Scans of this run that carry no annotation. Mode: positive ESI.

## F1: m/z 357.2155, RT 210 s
81.0715  42 | 123.0877  33 | 123.1183  160 | 143.0945  327 | 145.0489  86 | 159.0649  55
166.0623  32 | 176.0907  33 | 184.1372  32 | 202.1093  160 | 216.1237  373 | 230.1396  36
245.1440  33 | 250.1549  999 | 267.0744  30 | 321.0110  48 | 321.9949  52 | 323.9830  35
324.2154  66 | 357.2144  424

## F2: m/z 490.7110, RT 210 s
110.0737  115 | 115.0704  58 | 177.1016  81 | 193.0442  58 | 202.1107  88 | 209.0794  67
243.9500  60 | 247.0282  58 | 288.9063  102 | 292.9360  65 | 301.1484  95 | 334.1060  83
339.0351  67 | 353.0948  77 | 369.1266  62 | 370.8782  76 | 432.1422  70 | 432.2847  76
447.1979  60 | 460.1839  62 | 476.7226  77 | 490.7126  999

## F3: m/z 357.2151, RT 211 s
123.1158  329 | 130.0641  89 | 135.0778  99 | 143.0913  95 | 157.9765  89 | 159.0656  245
160.0709  89 | 189.1345  107 | 202.1087  443 | 212.0913  101 | 216.1214  394 | 235.1711  97
243.0079  118 | 244.0246  143 | 250.1542  999 | 255.1752  89 | 308.9830  91 | 321.9919  194
323.0103  105 | 323.9940  179 | 324.9677  131 | 357.2135  856

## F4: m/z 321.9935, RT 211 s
84.0795  107 | 128.9865  89 | 153.0671  102 | 177.0552  136 | 178.0607  202 | 185.0142  165
189.0151  155 | 205.0944  89 | 206.9946  107 | 212.0221  87 | 240.0227  157 | 240.9478  102
241.0061  236 | 241.0664  94 | 242.9824  94 | 243.0229  310 | 245.0236  100 | 247.9986  97
250.0404  110 | 259.0166  294 | 259.2014  97 | 321.9960  999

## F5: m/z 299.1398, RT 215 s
123.1182  96 | 136.9381  119 | 138.0588  89 | 142.9978  111 | 143.0847  94 | 159.9600  89
166.0655  159 | 184.1111  101 | 196.1043  149 | 203.0335  91 | 209.0195  119 | 209.1060  116
225.1010  215 | 227.1169  111 | 227.1521  106 | 239.1165  187 | 241.1345  159 | 256.0957  91
257.1297  152 | 273.1261  91 | 287.1575  137 | 299.1423  999

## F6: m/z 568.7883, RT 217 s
86.0958  205 | 110.0727  220 | 155.0814  300 | 187.1064  137 | 213.0872  434 | 227.1125  173
240.1352  109 | 263.1424  222 | 264.1416  180 | 314.1978  182 | 328.6956  148 | 344.1986  109
377.2202  113 | 408.1141  128 | 488.2325  150 | 492.2223  124 | 498.3126  133 | 539.5872  973
539.9241  999 | 540.2557  633 | 540.5881  263 | 542.3076  293

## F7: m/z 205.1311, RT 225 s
77.0726  34 | 123.1135  30 | 132.0258  37 | 144.9887  30 | 147.0003  29 | 147.1048  23
162.9748  31 | 162.9977  35 | 163.1159  111 | 168.0465  47 | 169.1251  31 | 178.1198  164
182.9659  37 | 189.1067  39 | 197.0608  27 | 205.1333  999

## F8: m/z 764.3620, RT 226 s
110.0720  250 | 120.0870  162 | 165.0589  172 | 171.0775  192 | 253.1424  172 | 263.1430  250
269.1319  162 | 279.0661  165 | 334.9796  149 | 387.1646  192 | 404.7172  155 | 415.1834  175
484.2256  216 | 526.6584  155 | 571.7314  175 | 604.0036  169 | 612.5068  182 | 653.2802  189
694.1321  162 | 761.6516  169 | 762.1736  182 | 764.3652  999

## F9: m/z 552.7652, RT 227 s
86.0971  999 | 87.1038  155 | 132.1035  485 | 152.0836  111 | 165.0787  217 | 173.1272  100
201.1265  120 | 236.1095  87 | 237.1017  85 | 239.0810  88 | 245.1913  205 | 338.1619  103
366.1581  114 | 421.6765  197 | 431.1896  142 | 446.0103  90 | 451.2001  90 | 478.2242  140
478.7361  100 | 507.5010  116 | 509.4781  94 | 537.0035  94

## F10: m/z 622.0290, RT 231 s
162.9632  31 | 164.9609  29 | 206.0602  43 | 212.9214  34 | 225.9271  58 | 245.9412  55
274.9287  33 | 289.9547  60 | 302.1216  29 | 309.9503  56 | 393.9740  33 | 407.9825  30
413.9750  45 | 428.0344  31 | 434.5245  29 | 455.9862  31 | 462.9342  29 | 475.9873  39
477.9904  72 | 540.0085  133 | 558.0112  37 | 622.0283  999

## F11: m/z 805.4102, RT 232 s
130.0661  136 | 159.0725  170 | 159.0916  259 | 170.0595  195 | 181.0594  146 | 183.0932  95
185.1002  101 | 216.1006  312 | 228.1027  95 | 244.1161  97 | 270.1335  76 | 299.1017  134
316.1321  206 | 340.1299  125 | 342.1929  86 | 385.1502  100 | 386.1232  83 | 399.4815  83
561.2313  162 | 634.3354  76 | 674.3095  89 | 805.4128  999

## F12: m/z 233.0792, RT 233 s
84.9604  97 | 113.0326  102 | 125.9851  87 | 131.0824  100 | 137.0604  56 | 145.9778  79
148.9921  146 | 161.0217  59 | 161.0993  79 | 163.0262  87 | 164.9775  100 | 167.0231  118
186.0426  123 | 186.1145  64 | 212.7547  67 | 214.9948  67 | 216.8528  51 | 225.0884  87
233.0805  999

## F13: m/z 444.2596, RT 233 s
84.0798  82 | 123.1180  144 | 129.0641  78 | 157.1012  84 | 159.0625  117 | 160.9700  93
183.1124  78 | 216.1247  500 | 217.1110  80 | 221.0805  80 | 230.1373  220 | 231.1387  95
314.9948  93 | 331.2087  101 | 363.0555  84 | 365.1670  95 | 371.1701  80 | 374.1313  80
410.1846  82 | 440.2136  119 | 442.1674  99 | 444.2628  999

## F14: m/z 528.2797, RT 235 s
86.0741  153 | 86.0968  999 | 132.1010  172 | 139.0725  176 | 166.0600  187 | 173.0698  176
173.1273  273 | 249.0187  157 | 255.2021  434 | 285.9600  161 | 287.0825  191 | 297.2137  210
332.9623  153 | 387.1465  153 | 397.1852  172 | 435.1026  168 | 454.2347  329 | 465.0577  165
465.2741  157 | 478.0992  153 | 485.1538  176 | 526.2489  172

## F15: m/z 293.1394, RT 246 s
76.0752  168 | 109.1003  176 | 131.0868  168 | 135.0637  164 | 135.1177  189 | 136.0759  235
157.0951  185 | 170.0926  319 | 172.1120  214 | 180.0874  168 | 199.1244  353 | 213.1414  180
223.1252  172 | 227.1203  319 | 232.1569  180 | 249.1268  214 | 252.1226  340 | 258.1395  344
279.1402  302 | 285.1234  537 | 286.1368  382 | 293.1369  999

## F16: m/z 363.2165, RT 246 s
81.0698  96 | 86.0969  110 | 99.0798  96 | 102.0589  102 | 119.0501  110 | 119.0869  107
123.0807  110 | 133.0992  93 | 147.1157  107 | 163.1165  137 | 164.9566  102 | 166.9103  110
224.1059  121 | 275.0822  104 | 290.9559  135 | 320.9604  99 | 339.2185  102 | 341.2401  159
341.4077  99 | 345.2210  126 | 349.0942  112 | 363.2132  999

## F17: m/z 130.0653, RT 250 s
79.0165  77 | 83.0490  41 | 86.0964  113 | 90.8966  66 | 90.9787  61 | 101.0210  70
103.0539  54 | 112.0788  59 | 113.9433  61 | 130.0632  999

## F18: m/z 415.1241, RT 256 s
135.0423  117 | 140.0045  167 | 165.0901  132 | 178.9992  173 | 181.0878  999 | 184.0861  158
219.0975  111 | 223.0981  290 | 231.0143  132 | 243.1000  103 | 283.1212  161 | 298.0154  103
299.1414  252 | 309.1062  120 | 313.9446  111 | 321.1233  108 | 351.1149  199 | 353.0865  117
355.1081  179 | 388.1738  152 | 397.1158  129 | 413.2006  123

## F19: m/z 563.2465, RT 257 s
130.0616  176 | 163.0016  365 | 174.0577  185 | 217.0280  220 | 241.1680  207 | 243.0884  216
331.2235  396 | 337.2147  167 | 345.0477  163 | 347.2231  251 | 375.6726  163 | 382.0836  163
387.1299  163 | 387.2186  999 | 388.2213  176 | 398.9676  185 | 415.0938  189 | 442.8852  242
452.0697  233 | 467.9540  163 | 561.2790  312 | 563.2386  695

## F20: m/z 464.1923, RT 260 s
137.0569  278 | 171.0387  158 | 172.0490  126 | 174.9480  129 | 187.0742  120 | 199.1467  110
200.1043  107 | 203.0724  695 | 204.0724  281 | 208.0513  110 | 208.9547  110 | 226.0445  116
258.9890  116 | 277.0774  113 | 288.1617  999 | 289.1660  278 | 290.1654  107 | 351.2308  171
353.0655  103 | 385.0422  184 | 400.9961  107 | 464.1965  918

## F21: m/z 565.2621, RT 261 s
86.0820  99 | 118.0851  88 | 171.1497  348 | 184.0749  503 | 189.9766  85 | 211.0282  92
253.0780  81 | 276.0360  97 | 281.0021  141 | 290.0374  102 | 299.1399  104 | 331.0190  92
343.2072  108 | 389.2255  418 | 405.2162  81 | 405.6986  99 | 434.2446  95 | 445.1400  106
448.8042  97 | 501.8321  83 | 563.2399  155 | 565.2594  999

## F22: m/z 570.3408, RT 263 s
104.1072  439 | 125.0050  72 | 126.0250  59 | 163.0054  69 | 184.0746  999 | 185.0786  77
203.0238  56 | 213.1185  68 | 255.1268  62 | 261.0502  57 | 289.0751  62 | 314.9530  69
318.1745  62 | 371.0646  57 | 376.7913  79 | 412.2073  119 | 415.1878  65 | 452.2466  96
534.3292  78 | 535.3143  82 | 553.3375  169 | 570.3456  809

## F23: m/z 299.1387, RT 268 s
83.0841  353 | 85.0283  458 | 117.0693  229 | 128.0662  247 | 142.0560  212 | 149.0195  270
171.0981  294 | 178.0591  206 | 181.0248  229 | 184.0708  235 | 185.0715  212 | 211.0660  341
211.1218  341 | 224.0908  311 | 225.1030  323 | 241.1376  235 | 241.1559  300 | 255.1183  241
256.1259  259 | 273.1319  364 | 283.1532  223 | 299.1344  999

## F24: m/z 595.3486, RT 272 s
104.1080  351 | 106.1109  152 | 164.0708  152 | 166.0934  178 | 170.0742  159 | 184.0742  999
280.1208  152 | 302.1141  163 | 323.1690  144 | 344.1807  396 | 345.1834  270 | 347.0774  178
370.0211  170 | 459.9055  144 | 470.2674  470 | 475.5251  215 | 558.3152  144 | 574.3152  448
592.2946  226 | 592.3290  351 | 593.3446  311 | 595.3408  551

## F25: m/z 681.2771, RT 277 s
135.0066  108 | 136.0668  186 | 162.0888  164 | 163.0828  164 | 172.0766  154 | 205.0971  404
225.1000  196 | 238.0747  108 | 255.1139  147 | 256.0927  122 | 279.1101  120 | 299.1040  242
301.1191  343 | 305.8920  125 | 326.1266  120 | 335.1238  140 | 369.1421  105 | 534.1539  135
590.2244  147 | 649.2587  999 | 650.2640  247 | 651.2593  125

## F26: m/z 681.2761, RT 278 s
163.0779  177 | 172.0780  263 | 187.0880  256 | 205.1045  151 | 207.1241  213 | 228.0890  151
255.1109  191 | 301.1176  213 | 313.1259  195 | 325.1549  177 | 425.1449  198 | 445.1631  170
527.5187  162 | 546.1442  162 | 546.2130  162 | 556.0334  173 | 565.3018  177 | 643.6854  188
649.2462  999 | 650.2512  782 | 679.0240  202 | 681.2755  732

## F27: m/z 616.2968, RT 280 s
104.1057  342 | 112.9244  116 | 126.0029  127 | 184.0750  999 | 188.1153  125 | 192.8909  116
212.9102  214 | 225.0962  119 | 285.1219  197 | 287.9455  116 | 331.9492  139 | 393.9574  122
471.1634  130 | 478.1938  243 | 480.2068  119 | 518.3189  359 | 519.3282  220 | 539.9927  116
558.0242  162 | 560.2719  136 | 599.3266  156 | 614.2997  139

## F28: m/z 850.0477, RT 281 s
83.0217  123 | 104.1068  222 | 159.0012  129 | 181.1006  133 | 195.1245  139 | 200.1417  143
323.9724  146 | 451.9834  173 | 492.0963  133 | 510.8263  126 | 536.5590  146 | 543.9618  166
650.9643  126 | 675.9588  173 | 698.8146  123 | 709.2278  129 | 792.2615  123 | 799.4620  163
808.0083  999 | 808.9848  120 | 809.0307  126 | 850.0414  315

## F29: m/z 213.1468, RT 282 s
93.0715  68 | 119.9636  85 | 119.9920  153 | 125.0963  124 | 131.9311  132 | 134.9673  121
135.0110  114 | 149.9389  103 | 150.9345  121 | 159.0020  64 | 161.1306  128 | 167.9540  117
172.9580  107 | 178.0175  167 | 196.9237  195 | 211.0644  135 | 213.1503  999

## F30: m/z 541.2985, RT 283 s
81.0716  96 | 135.1161  82 | 142.9420  85 | 154.0522  80 | 197.0809  424 | 241.9766  103
255.1167  179 | 281.0490  85 | 339.1399  89 | 361.9682  92 | 363.2498  105 | 365.2686  889
366.2683  250 | 371.9926  92 | 376.1171  80 | 498.5028  316 | 502.9554  87 | 507.9982  99
517.0091  92 | 525.7070  101 | 539.2700  195 | 541.2958  999

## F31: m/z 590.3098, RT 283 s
86.0947  235 | 104.1054  505 | 142.9247  235 | 165.0515  264 | 166.0620  299 | 184.0718  999
197.0866  304 | 200.1176  224 | 224.1217  235 | 230.0977  321 | 255.2084  264 | 299.1498  562
361.1193  264 | 381.0512  281 | 381.2276  379 | 383.1736  321 | 413.2023  224 | 422.1000  230
483.8959  276 | 557.2505  304 | 567.1895  235 | 590.3173  815

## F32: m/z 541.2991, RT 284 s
81.0706  47 | 123.0833  82 | 126.0217  47 | 133.1012  48 | 190.9859  42 | 207.1727  43
229.9153  45 | 278.0065  52 | 286.8854  44 | 301.0568  55 | 344.9310  45 | 365.2666  999
366.2711  162 | 367.2683  64 | 444.3154  53 | 454.9240  54 | 456.1223  43 | 456.2845  55
507.1352  46 | 507.5045  91 | 539.3081  54 | 541.2996  833

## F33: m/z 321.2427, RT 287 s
81.0684  135 | 93.0701  194 | 95.0873  183 | 101.0596  140 | 107.0846  209 | 109.1003  105
121.1018  236 | 129.0570  140 | 135.1166  235 | 136.1236  110 | 149.1126  106 | 149.1331  158
177.1621  96 | 220.0957  93 | 225.1446  139 | 231.1058  101 | 239.1633  130 | 251.1565  82
265.1815  161 | 303.1638  93 | 319.2186  137 | 321.2451  999

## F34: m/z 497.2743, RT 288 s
95.0876  156 | 107.0875  275 | 109.1042  337 | 127.0726  193 | 149.1334  428 | 177.0873  160
182.1540  177 | 217.1952  226 | 225.1513  181 | 235.2026  197 | 241.0290  206 | 263.2033  164
282.0314  206 | 301.2545  164 | 303.1592  173 | 304.1516  284 | 321.2404  999 | 322.2437  160
333.0469  193 | 339.2530  160 | 353.2510  156 | 482.9479  164

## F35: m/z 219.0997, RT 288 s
106.0600  130 | 107.0860  106 | 109.0744  95 | 124.0449  124 | 126.9827  86 | 128.9866  112
134.0697  89 | 137.1283  103 | 138.0627  109 | 147.0106  95 | 152.9980  154 | 178.9995  62
183.1054  95 | 190.0946  100 | 194.0726  35 | 196.9906  103 | 200.1431  50 | 200.2022  103
202.0197  71 | 212.9498  77 | 219.1012  999

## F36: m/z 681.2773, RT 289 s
157.0244  82 | 193.0940  68 | 200.1099  59 | 203.0546  57 | 226.1075  98 | 239.1172  74
240.1304  57 | 267.1089  109 | 268.1150  60 | 271.1449  185 | 272.1491  105 | 299.1040  105
299.1430  999 | 300.1416  141 | 337.0732  60 | 411.1495  86 | 429.1680  958 | 430.1354  71
430.1721  249 | 516.0286  63 | 524.0253  59 | 622.0383  98

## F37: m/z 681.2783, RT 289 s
227.1270  67 | 239.1138  64 | 240.1215  118 | 271.1429  76 | 284.1163  80 | 285.1250  122
286.9640  59 | 299.1390  999 | 300.1496  87 | 302.1584  68 | 305.0976  53 | 328.1573  65
369.1414  77 | 376.8356  64 | 382.1257  61 | 429.1665  410 | 430.1732  221 | 447.1496  57
478.4377  66 | 530.2166  58 | 587.2153  105 | 650.2469  57

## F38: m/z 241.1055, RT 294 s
85.0672  153 | 139.1155  135 | 156.9991  105 | 159.1032  118 | 166.9444  135 | 167.0877  131
171.0446  222 | 178.9806  118 | 179.0684  148 | 185.0179  122 | 185.9808  57 | 186.0670  65
199.0110  118 | 201.1164  175 | 204.0673  105 | 225.0452  179 | 227.2046  96 | 228.1702  157
241.1091  999

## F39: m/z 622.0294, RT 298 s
124.9996  25 | 187.9499  23 | 212.9170  19 | 225.9280  26 | 227.9262  24 | 228.9123  21
243.9434  19 | 245.9441  36 | 250.9201  20 | 267.9451  30 | 309.9565  32 | 333.9160  26
393.9727  23 | 414.9610  23 | 441.0417  21 | 446.0000  19 | 455.9888  25 | 475.9950  26
540.0046  125 | 541.0155  20 | 589.0889  22 | 622.0283  999

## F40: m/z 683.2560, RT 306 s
148.0753  303 | 172.0768  286 | 177.1005  249 | 188.0946  262 | 190.0866  541 | 205.1029  252
218.1008  262 | 242.0981  175 | 251.0803  198 | 271.1024  404 | 315.0932  259 | 317.1195  202
334.1411  272 | 373.0254  188 | 461.1563  999 | 479.1647  276 | 511.1969  239 | 529.2161  417
530.2031  168 | 547.2183  333 | 587.2114  299 | 629.2191  246

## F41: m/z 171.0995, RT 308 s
93.0685  107 | 100.0239  79 | 100.9919  124 | 104.0078  127 | 118.0278  169 | 125.0929  124
131.0040  124 | 135.1177  152 | 146.9939  169 | 147.0509  124 | 147.9324  69 | 148.0692  193
148.9506  83 | 151.9409  55 | 153.0936  90 | 155.1125  145 | 155.9826  117 | 159.9402  110
171.1015  999

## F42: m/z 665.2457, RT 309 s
160.0743  158 | 186.0827  155 | 187.0844  408 | 188.0682  196 | 205.0943  187 | 231.0573  164
232.0816  190 | 233.0912  335 | 241.1008  177 | 263.0844  205 | 306.9906  158 | 307.0522  177
315.0989  294 | 315.1343  977 | 333.1100  999 | 334.1049  288 | 382.0705  158 | 392.1311  161
423.2446  231 | 443.1476  234 | 467.1758  149 | 541.6662  158

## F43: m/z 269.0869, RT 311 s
85.0298  121 | 137.0943  107 | 139.0397  80 | 155.1050  90 | 157.0371  95 | 161.0407  99
181.0548  75 | 181.0853  999 | 182.0894  167 | 183.0936  78 | 185.0551  78 | 197.1192  177
207.0413  119 | 207.9915  80 | 208.0471  107 | 209.0697  97 | 217.0609  119 | 217.0850  104
218.1276  85 | 223.1009  109 | 237.0401  75 | 253.0789  303

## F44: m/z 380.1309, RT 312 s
137.0958  55 | 140.0683  128 | 141.0712  32 | 163.0468  38 | 181.0553  53 | 181.0865  999
182.0886  74 | 197.1194  49 | 199.0650  35 | 217.0782  41 | 223.0977  690 | 224.1018  110
227.0942  53 | 235.0649  114 | 239.0736  42 | 253.0750  398 | 269.0880  77 | 271.0874  323
272.0838  60 | 279.0544  44 | 298.0663  39 | 315.0784  219

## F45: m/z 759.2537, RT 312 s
203.0551  66 | 235.0648  620 | 236.0692  66 | 245.1231  71 | 253.0746  567 | 254.0820  87
271.0864  375 | 285.0782  154 | 289.0980  111 | 297.0700  77 | 299.0876  99 | 315.0749  379
413.1802  77 | 431.1873  154 | 475.1593  144 | 501.0965  69 | 519.1531  999 | 520.1605  327
523.1479  70 | 537.1659  685 | 538.1670  179 | 539.1686  66

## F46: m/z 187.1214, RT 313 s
82.0616  51 | 84.9601  318 | 125.0127  53 | 125.1034  60 | 125.9882  68 | 127.0821  73
140.0042  64 | 146.9975  47 | 151.0719  86 | 154.0274  47 | 157.0228  53 | 158.0132  58
159.9774  58 | 163.0093  86 | 163.1143  142 | 165.0068  46 | 168.1509  82 | 171.1048  57
174.0818  88 | 181.0429  91 | 181.1266  58 | 187.1226  999

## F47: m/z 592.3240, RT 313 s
86.0969  82 | 98.9742  55 | 104.1087  181 | 138.0562  216 | 147.1206  58 | 184.0724  999
186.0791  73 | 187.1514  81 | 204.0883  259 | 210.1591  58 | 235.0736  80 | 257.1906  65
357.2747  143 | 394.9808  57 | 403.1231  61 | 466.2318  97 | 490.1773  61 | 532.1852  54
558.3151  71 | 574.3266  77 | 575.3141  102 | 592.3208  735

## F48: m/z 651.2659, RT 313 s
189.1051  180 | 190.0820  157 | 200.0741  174 | 217.1160  160 | 219.8483  115 | 232.0795  129
255.1153  115 | 264.1024  115 | 271.1107  171 | 274.1278  143 | 299.1377  270 | 301.1250  138
303.1622  112 | 312.1340  146 | 333.1651  112 | 384.1735  123 | 415.1526  185 | 427.1404  171
445.1552  196 | 461.1630  174 | 497.3998  123 | 651.2674  999

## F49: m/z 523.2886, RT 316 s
123.1232  95 | 139.0064  53 | 140.0695  58 | 183.0618  61 | 239.1339  55 | 253.0722  73
267.1755  83 | 287.9755  75 | 322.2202  53 | 345.2388  139 | 347.2133  85 | 347.2547  999
348.2604  110 | 349.2596  58 | 391.2051  85 | 404.2000  56 | 416.8793  55 | 442.4803  65
498.4885  58 | 503.2061  75 | 521.2340  81 | 523.2846  582

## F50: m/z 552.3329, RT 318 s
98.9818  83 | 104.1057  183 | 136.9211  102 | 184.0731  999 | 185.0763  107 | 254.9641  102
287.1991  90 | 309.9087  100 | 350.1351  105 | 373.1876  117 | 377.2403  83 | 379.2613  102
385.1642  93 | 387.0510  109 | 418.1848  83 | 432.2073  93 | 454.9885  83 | 468.7243  86
469.1253  121 | 472.1210  114 | 486.1942  136 | 533.1844  90

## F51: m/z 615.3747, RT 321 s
86.0979  155 | 129.0907  237 | 131.0837  158 | 150.1400  158 | 159.1145  223 | 183.1139  182
184.0770  151 | 230.9195  155 | 254.1998  216 | 256.1181  165 | 349.2898  549 | 367.2988  223
385.3128  999 | 386.3172  460 | 387.3248  278 | 401.3099  175 | 403.3220  700 | 466.1707  175
583.2379  165 | 598.3350  230 | 608.1725  213 | 613.6251  161

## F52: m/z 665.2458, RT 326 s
120.0821  235 | 188.0713  270 | 189.0988  208 | 200.1169  181 | 205.0944  239 | 212.1096  185
233.1009  251 | 250.8512  181 | 313.1171  336 | 315.1000  451 | 333.1097  509 | 396.1118  220
421.1907  185 | 429.1877  251 | 443.1546  259 | 451.1852  189 | 483.2095  212 | 511.1973  363
529.1339  185 | 529.2108  355 | 530.2169  189 | 631.2359  999

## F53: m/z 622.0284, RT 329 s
161.1355  41 | 201.1642  47 | 227.9269  57 | 245.9340  62 | 248.9141  51 | 256.9757  38
287.9453  81 | 292.9368  36 | 331.9513  69 | 332.9332  44 | 339.2660  44 | 351.9584  45
414.3005  88 | 415.9713  36 | 432.3102  241 | 433.3152  56 | 450.3311  91 | 451.6790  37
477.9894  92 | 540.0082  99 | 584.3389  47 | 622.0305  999

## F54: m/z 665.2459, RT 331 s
188.0735  466 | 215.0838  256 | 229.0929  199 | 233.0884  212 | 254.1037  142 | 287.1424  212
315.1016  603 | 315.1348  731 | 333.1113  661 | 334.1144  307 | 341.1209  172 | 397.1385  163
425.1400  303 | 443.1469  174 | 461.1571  163 | 511.2007  422 | 512.2106  185 | 529.2056  999
530.2121  435 | 629.2150  205 | 630.2166  188 | 647.2371  280

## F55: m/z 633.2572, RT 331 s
131.0856  62 | 158.0984  71 | 162.0909  65 | 163.0940  99 | 172.0770  85 | 198.0874  106
229.1048  62 | 239.1154  69 | 257.1286  71 | 298.9789  69 | 299.1415  999 | 300.1429  187
302.1147  82 | 346.1512  105 | 373.7127  76 | 381.3126  74 | 411.1610  96 | 427.1443  85
429.1943  86 | 628.3528  72 | 631.2485  76 | 633.2609  274

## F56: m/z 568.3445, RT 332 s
149.1328  194 | 151.1025  126 | 184.0758  205 | 187.1477  257 | 229.1555  129 | 244.1729  129
321.2582  136 | 339.2704  488 | 340.2667  139 | 356.2957  999 | 357.3005  524 | 358.3041  142
374.3038  640 | 375.3015  199 | 392.3146  357 | 393.3119  425 | 397.1219  144 | 489.2882  136
532.3267  268 | 550.3298  199 | 551.3441  152 | 566.3011  150

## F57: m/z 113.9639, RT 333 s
84.0141  162 | 90.9481  109 | 101.0223  53 | 105.0665  186 | 113.9644  999

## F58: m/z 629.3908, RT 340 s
133.1023  200 | 135.1228  191 | 147.0786  135 | 213.1035  145 | 227.1770  148 | 253.0985  157
253.1967  172 | 255.2088  421 | 259.2547  224 | 379.3050  163 | 381.3150  999 | 382.3155  415
399.3305  815 | 400.3290  206 | 417.3354  353 | 418.3390  215 | 435.3502  145 | 447.2006  166
536.3002  154 | 575.3687  191 | 612.3665  141 | 613.6143  148

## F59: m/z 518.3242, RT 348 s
104.1059  697 | 105.1107  201 | 138.9082  212 | 184.0755  999 | 185.0785  234 | 226.9981  129
231.1992  144 | 234.1946  126 | 242.0015  155 | 248.9717  129 | 283.2383  133 | 323.1336  151
325.2692  133 | 339.2482  198 | 354.8166  144 | 446.1401  144 | 481.1541  183 | 507.4934  126
515.2746  126 | 515.3358  151 | 516.2825  187 | 518.3194  755

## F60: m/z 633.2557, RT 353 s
140.1479  132 | 174.8720  135 | 188.1397  152 | 200.1245  152 | 239.1288  138 | 242.0959  138
257.0291  138 | 285.0678  155 | 299.1133  165 | 299.1375  300 | 326.1277  159 | 348.0974  155
359.0369  152 | 405.2305  135 | 405.3843  138 | 414.1908  162 | 439.2768  149 | 475.1112  165
525.6229  145 | 532.1082  135 | 615.3177  149 | 633.2622  999

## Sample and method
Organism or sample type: Homo sapiens
Mass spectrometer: maXis 4G
Preparation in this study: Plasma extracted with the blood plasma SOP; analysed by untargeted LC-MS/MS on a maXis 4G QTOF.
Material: blood plasma
Clinical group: healthy
Title: Nobel twin study blood plasma
